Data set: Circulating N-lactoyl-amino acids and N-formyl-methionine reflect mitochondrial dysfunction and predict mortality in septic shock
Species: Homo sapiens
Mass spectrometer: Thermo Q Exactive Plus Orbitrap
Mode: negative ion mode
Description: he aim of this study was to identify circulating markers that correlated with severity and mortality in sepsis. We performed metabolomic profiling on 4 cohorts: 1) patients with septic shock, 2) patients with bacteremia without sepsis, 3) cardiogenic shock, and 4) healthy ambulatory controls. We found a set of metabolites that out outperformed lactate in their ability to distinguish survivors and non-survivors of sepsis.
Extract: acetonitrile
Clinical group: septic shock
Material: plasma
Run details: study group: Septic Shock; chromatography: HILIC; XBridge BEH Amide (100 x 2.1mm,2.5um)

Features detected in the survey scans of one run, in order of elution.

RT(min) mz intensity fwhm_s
2.95 122.976 8.4e4 30
2.95 548.214 8.4e4 15
2.95 369.174 7.6e4 7
2.95 322.133 6.8e4 19
2.95 188.121 5.5e4 9
2.97 151.061 8.7e5 11
2.97 638.189 1.5e5 13
2.97 515.078 1.3e5 12
2.97 232.976 1.1e5 9
2.97 446.291 9.7e4 27
2.97 499.103 9.4e4 12
2.97 149.082 8.0e4 11
2.97 571.152 7.6e4 7
2.97 91.040 6.6e4 7
2.99 167.035 4.2e5 24
2.99 527.190 1.9e5 7
2.99 513.143 1.4e5 9
2.99 570.200 1.3e5 8
2.99 616.207 1.1e5 12
2.99 267.160 8.5e4 27
2.99 555.123 7.8e4 12
3.01 427.151 6.3e5 8
3.01 284.089 3.0e5 12
3.01 449.133 2.2e5 8
3.01 166.087 1.7e5 12
3.01 576.226 1.6e5 8
3.01 281.084 7.8e4 16
3.01 651.252 6.9e4 8
3.01 694.263 6.5e4 6
3.01 473.156 5.5e4 6
3.03 149.047 4.6e5 11
3.03 159.030 4.2e5 28
3.03 577.178 4.0e5 9
3.03 341.110 3.9e5 11
3.03 111.009 3.9e5 22
3.03 91.030 2.4e5 42
3.03 418.142 2.3e5 11
3.03 581.241 1.8e5 30
3.03 551.214 1.7e5 9
3.03 281.090 1.3e5 9
